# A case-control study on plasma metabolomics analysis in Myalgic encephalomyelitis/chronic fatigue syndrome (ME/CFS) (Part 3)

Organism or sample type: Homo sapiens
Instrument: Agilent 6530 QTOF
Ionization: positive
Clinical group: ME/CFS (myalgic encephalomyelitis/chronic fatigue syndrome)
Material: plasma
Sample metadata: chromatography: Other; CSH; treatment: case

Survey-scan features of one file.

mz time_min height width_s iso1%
246.241 13.38 2.8e3 19 -
217.104 13.38 2.4e3 5 -
162.114 13.39 2.3e3 5 -
125.093 13.40 7.5e3 7 -
255.231 13.41 4.5e3 7 -
196.136 13.42 3.3e3 3 -
218.123 13.42 2.4e3 3 -
241.217 13.42 2.6e3 8 -
350.250 13.43 4.1e3 9 -
308.206 13.43 3.0e3 11 -
228.111 13.43 3.0e3 5 -
783.495 13.43 2.5e3 12 -
242.120 13.45 5.8e3 4 -
564.948 13.45 4.1e3 4 -
367.262 13.45 2.4e3 9 -
125.086 13.47 6.6e3 6 -
237.173 13.47 2.8e3 3 -
196.130 13.47 2.3e3 4 -
276.197 13.48 3.7e3 23 -
140.080 13.49 3.5e3 3 -
239.147 13.50 5.6e3 23 -
283.262 13.50 3.0e3 3 -
224.133 13.50 2.7e3 3 -
173.078 13.50 2.7e3 22 -
150.107 13.50 2.5e3 3 -
127.078 13.50 2.4e3 5 -
151.096 13.51 6.6e3 8 -
463.353 13.51 2.4e3 3 -
214.087 13.52 3.7e3 5 -
168.118 13.52 2.9e3 4 -
256.170 13.52 2.5e3 8 -
130.101 13.52 3.1e3 9 -
368.425 13.53 5.8e3 4 -
162.116 13.53 3.6e3 16 -
263.081 13.53 3.1e3 5 -
226.211 13.54 3.8e3 7 -
241.222 13.55 2.8e3 4 -
228.106 13.57 4.8e3 9 -
350.260 13.57 4.2e3 6 -
224.127 13.57 3.1e3 2 -
324.204 13.57 2.3e3 5 -
367.266 13.58 2.4e3 13 -
239.150 13.60 3.7e3 7 -
272.149 13.60 2.8e3 8 -
217.101 13.61 2.3e3 5 -
138.125 13.64 5.9e3 29 -
224.131 13.64 2.5e3 3 -
276.199 13.65 3.5e3 5 -
253.231 13.66 2.2e3 2 -
242.121 13.67 5.0e3 18 -
136.067 13.67 3.6e3 9 -
218.121 13.67 3.2e3 16 -
338.091 13.67 2.6e3 12 -
283.264 13.67 3.0e3 5 -
237.173 13.67 2.8e3 11 -
214.090 13.68 3.9e3 10 -
241.221 13.68 3.3e3 7 -
270.024 13.70 2.9e3 4 -
120.092 13.70 2.4e3 2 -
276.195 13.72 3.4e3 13 -
197.171 13.72 2.5e3 3 -
183.123 13.72 2.3e3 5 -
350.258 13.73 4.6e3 5 -
324.208 13.73 2.5e3 5 -
165.110 13.75 4.9e3 6 -
222.117 13.75 3.3e3 16 -
130.102 13.75 2.5e3 3 -
783.495 13.75 2.3e3 26 -
206.091 13.76 3.6e3 4 -
380.278 13.76 3.4e3 36 -
140.076 13.76 3.0e3 14 -
351.261 13.76 2.5e3 3 -
139.122 13.77 4.2e3 6 -
231.137 13.77 2.3e3 7 -
125.090 13.77 7.0e3 22 -
135.082 13.77 4.3e3 54 -
241.218 13.77 4.0e3 4 -
196.132 13.78 2.3e3 5 -
276.201 13.79 3.1e3 2 -
237.173 13.80 2.8e3 5 -
302.149 13.80 2.4e3 3 -
135.084 13.81 2.7e3 3 -
136.066 13.81 4.1e3 4 -
272.260 13.81 3.6e3 7 -
272.151 13.82 3.0e3 5 -
241.214 13.84 3.1e3 3 -
255.232 13.86 3.9e3 24 -
283.266 13.86 2.6e3 4 -
338.093 13.86 2.3e3 8 -
228.105 13.87 3.5e3 7 -
139.054 13.88 3.5e3 4 -
151.096 13.89 5.7e3 20 -
256.175 13.91 2.9e3 12 -
270.024 13.91 2.4e3 5 -
162.118 13.91 3.0e3 7 -
367.264 13.91 2.7e3 6 -
272.264 13.94 4.1e3 4 -
139.121 13.94 3.0e3 6 -
